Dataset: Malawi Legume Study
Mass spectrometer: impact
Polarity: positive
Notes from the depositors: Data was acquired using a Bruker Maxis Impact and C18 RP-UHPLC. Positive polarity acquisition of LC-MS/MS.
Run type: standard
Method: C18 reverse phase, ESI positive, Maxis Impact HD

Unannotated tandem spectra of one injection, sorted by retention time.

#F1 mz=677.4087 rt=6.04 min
677.414 999
655.448 139
538.518 136
537.557 124
536.494 127
371.086 124
365.136 931
337.105 371
317.052 127
184.072 124

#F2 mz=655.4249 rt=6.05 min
507.499 81
438.885 85
339.110 115
338.105 999
337.940 75
337.106 679
274.948 85
263.949 94
246.123 85
87.044 350

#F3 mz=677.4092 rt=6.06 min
677.408 999
580.343 118
547.348 103
537.543 103
415.227 100
366.147 179
365.140 464
337.103 658
317.097 97
184.071 106

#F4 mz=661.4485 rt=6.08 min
661.445 999
658.840 95
646.101 89
592.361 79
317.060 104
294.788 86
252.974 86
151.114 73
136.055 73
83.990 98

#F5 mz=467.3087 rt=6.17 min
467.314 999
425.347 76
425.022 67
420.301 76
399.386 109
313.286 73
273.071 94
175.132 188
165.132 73
157.021 82

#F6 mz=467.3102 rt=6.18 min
467.310 999
457.521 61
404.923 72
351.202 56
337.111 75
278.110 81
270.999 66
118.090 66
90.966 56
87.043 63

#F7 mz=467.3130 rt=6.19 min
467.312 999
464.798 83
464.310 102
420.342 57
400.274 55
267.942 65
230.220 53
211.098 57
197.117 63
158.105 57

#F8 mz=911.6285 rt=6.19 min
911.627 999
843.128 106
794.839 69
731.813 60
661.458 65
359.011 60
337.102 60
247.167 67
233.173 76
215.020 65

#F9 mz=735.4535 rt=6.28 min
735.453 999
689.457 215
655.540 75
363.064 75
337.111 94
313.243 68
281.087 65
262.159 82
151.016 72
87.042 169

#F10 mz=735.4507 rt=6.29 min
735.452 999
733.125 58
690.468 53
689.446 104
411.199 53
323.849 63
207.123 53
184.073 107
184.028 51
87.044 77

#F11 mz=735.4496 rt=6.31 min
735.453 999
733.015 74
689.444 95
631.403 76
556.055 53
372.867 51
334.952 51
285.071 51
267.926 60
159.132 60

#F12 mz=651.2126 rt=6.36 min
648.155 31
340.144 40
339.111 49
338.111 177
337.107 999
336.117 110
289.118 31
123.035 38

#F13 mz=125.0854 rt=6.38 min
125.083 999
116.971 116
90.913 203
84.957 241

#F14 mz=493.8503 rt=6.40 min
391.046 274
363.170 285
336.963 285
251.157 274
220.945 505
216.988 351
186.123 461
159.959 285
133.027 274
117.092 999

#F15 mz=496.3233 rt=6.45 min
493.328 721
429.360 744
315.808 627
314.273 627
313.264 651
244.166 999
195.096 581
178.897 651
140.069 581
117.091 883

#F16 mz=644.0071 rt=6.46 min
644.009 999
642.218 78
571.025 85
514.381 104
400.241 88
390.796 81
358.379 133
337.112 91
317.062 85
190.046 98

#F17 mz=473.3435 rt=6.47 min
473.342 999
471.319 138
462.339 76
456.282 73
424.981 79
404.209 79
251.046 87
216.906 90
117.089 204
114.064 87

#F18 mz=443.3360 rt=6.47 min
443.333 999
426.738 54
331.948 61
330.893 56
297.952 59
245.111 61
195.042 54
158.964 59
152.022 59
123.077 61

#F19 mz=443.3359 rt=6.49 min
443.332 999
418.077 89
369.167 83
344.140 125
341.205 74
314.945 77
301.035 77
257.196 71
176.951 95
79.052 74

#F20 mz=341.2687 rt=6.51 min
341.266 999
339.247 51
339.108 180
322.150 66
262.238 74
249.230 65
220.937 68
163.077 179
152.158 66
107.966 59

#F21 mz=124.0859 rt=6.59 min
124.087 999
102.553 21

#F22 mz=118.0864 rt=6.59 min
118.123 102
118.086 999
116.959 34

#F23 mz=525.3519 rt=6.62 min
525.356 999
509.401 178
508.307 80
488.722 66
421.275 110
341.301 243
273.190 99
216.905 56
213.986 54
117.095 97

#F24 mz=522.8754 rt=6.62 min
492.303 314
405.920 360
341.300 569
327.198 325
297.055 337
233.173 418
192.968 302
133.085 999
117.092 534
89.061 302

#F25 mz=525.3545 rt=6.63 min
525.352 999
522.341 62
509.407 57
341.300 61
339.296 83
337.108 47
186.122 94
113.087 62
106.049 51
88.040 73

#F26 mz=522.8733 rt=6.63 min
510.408 789
466.408 631
436.850 876
344.322 666
340.289 789
291.216 754
175.132 841
133.086 999
118.092 683
89.058 579

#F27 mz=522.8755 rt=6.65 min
341.279 531
331.195 659
325.131 765
233.171 531
175.135 978
156.976 553
135.113 510
133.086 829
117.092 999
109.100 701

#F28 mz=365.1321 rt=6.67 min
365.134 999
363.216 74
362.740 69
332.999 100
253.133 86
248.117 72
215.022 109
185.074 74
178.899 60
101.066 143

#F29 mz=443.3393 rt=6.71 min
443.337 999
441.253 30
425.314 50
419.200 29
375.700 55
324.674 29
309.976 32
235.936 29
175.042 32
132.984 34

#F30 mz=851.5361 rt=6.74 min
851.535 999
849.590 125
848.596 76
847.585 156
806.535 74
805.539 70
785.561 61
539.794 59
125.094 63
88.047 59

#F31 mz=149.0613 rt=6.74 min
149.060 999
108.042 73
105.033 370
77.037 79

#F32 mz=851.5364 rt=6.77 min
851.533 999
849.573 78
848.586 134
847.595 111
806.548 78
805.537 136
508.989 73
327.035 80
217.939 67
198.082 71

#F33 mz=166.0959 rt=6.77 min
166.097 999
150.061 56
125.987 205
125.088 138
124.086 997
115.964 74
107.062 48
102.971 61
84.960 53
84.047 88

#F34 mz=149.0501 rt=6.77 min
105.034 999
80.948 148

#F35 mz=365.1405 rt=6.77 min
365.135 999
359.243 104
324.049 59
309.076 90
308.960 73
292.210 70
181.082 65
179.027 68
161.021 70
113.029 62

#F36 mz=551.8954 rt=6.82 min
491.188 297
276.206 232
273.187 470
237.016 290
215.147 239
206.146 290
186.122 999
175.131 303
117.091 896
81.033 361

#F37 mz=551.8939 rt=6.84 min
254.056 369
244.168 690
237.111 416
233.173 416
215.141 476
175.134 797
135.105 333
118.078 392
117.089 999
85.050 380

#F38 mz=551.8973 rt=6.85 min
543.384 156
329.265 114
273.188 274
254.066 135
244.178 114
215.142 125
186.128 139
183.212 108
117.091 999
81.025 111

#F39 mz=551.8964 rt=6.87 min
551.901 357
548.399 438
541.908 387
390.259 571
291.223 540
233.176 744
215.134 428
186.131 754
175.130 530
117.091 999

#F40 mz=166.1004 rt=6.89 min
166.097 707
164.087 72
150.063 48
144.981 46
126.066 46
125.081 88
124.087 999
102.973 64
97.076 58
84.963 50

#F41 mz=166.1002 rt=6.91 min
166.099 615
162.008 50
150.098 54
149.061 52
143.995 75
139.088 60
125.081 160
124.087 999
84.959 100
84.048 58

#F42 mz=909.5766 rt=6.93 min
909.579 999
906.636 244
905.629 206
863.583 83
460.928 63
457.281 67
301.223 76
266.282 87
241.149 72
126.057 76

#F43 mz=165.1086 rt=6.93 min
148.094 68
141.066 62
125.982 60
125.071 47
124.088 999
122.069 49
84.031 47
83.060 91
81.040 49

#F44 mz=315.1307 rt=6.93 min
313.274 82
313.209 50
268.093 153
233.110 57
201.130 41
162.080 53
150.064 237
149.061 999
137.142 57
105.031 112

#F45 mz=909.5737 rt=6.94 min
909.577 999
906.624 126
905.623 224
899.621 83
864.537 102
863.573 185
657.757 75
615.854 78
435.936 73
233.070 100

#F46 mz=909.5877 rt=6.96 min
909.581 999
907.562 44
906.629 77
864.572 86
863.565 92
805.545 56
763.478 44
281.045 47
226.114 59
87.043 108

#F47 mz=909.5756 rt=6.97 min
909.580 999
906.627 120
905.649 215
864.588 88
863.574 79
845.013 61
365.026 52
317.068 59
282.110 61
87.046 86

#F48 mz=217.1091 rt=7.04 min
217.105 999
215.026 72
206.095 72
197.007 104
177.121 141
158.968 79
149.108 72
143.061 79
105.038 151
90.975 151

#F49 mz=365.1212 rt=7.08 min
363.173 647
305.138 490
297.198 607
243.092 509
241.273 509
220.991 451
207.126 568
195.975 941
165.019 470
158.966 999

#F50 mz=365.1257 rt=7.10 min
346.971 588
273.960 735
243.090 529
241.216 617
228.924 969
226.955 705
195.973 823
191.107 588
152.115 999
82.948 529

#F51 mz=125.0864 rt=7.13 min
107.057 511
84.047 488
83.061 999
82.061 418
80.048 442

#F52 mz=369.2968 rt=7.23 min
369.297 999
367.414 120
345.026 84
307.263 71
287.174 87
255.057 65
247.941 87
236.141 82
233.013 68
101.059 93

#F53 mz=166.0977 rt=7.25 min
166.099 999
162.011 60
149.084 45
148.071 64
147.907 58
125.986 47
125.081 142
124.088 807
84.957 113
82.047 54

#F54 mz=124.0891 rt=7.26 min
124.087 999
84.045 17
84.035 14
83.060 14

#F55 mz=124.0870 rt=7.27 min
124.087 999
83.058 24

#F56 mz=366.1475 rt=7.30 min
366.151 999
361.715 123
349.156 114
322.162 92
301.124 123
197.063 79
191.074 88
189.112 106
121.102 114
115.073 123

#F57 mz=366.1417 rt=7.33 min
366.147 999
364.361 196
250.895 237
217.070 262
184.074 221
162.996 196
152.008 221
143.090 213
128.955 246
90.979 213

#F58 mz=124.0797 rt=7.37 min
108.061 362
84.050 810
83.063 999
82.064 362

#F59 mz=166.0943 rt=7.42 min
161.996 48
148.081 73
141.066 50
125.084 222
124.087 999
124.041 55
123.095 153
107.056 40
95.049 46

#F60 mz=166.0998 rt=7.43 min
166.097 999
151.098 38
151.015 47
149.095 47
149.083 37
148.092 45
125.086 67
124.086 983
124.062 34
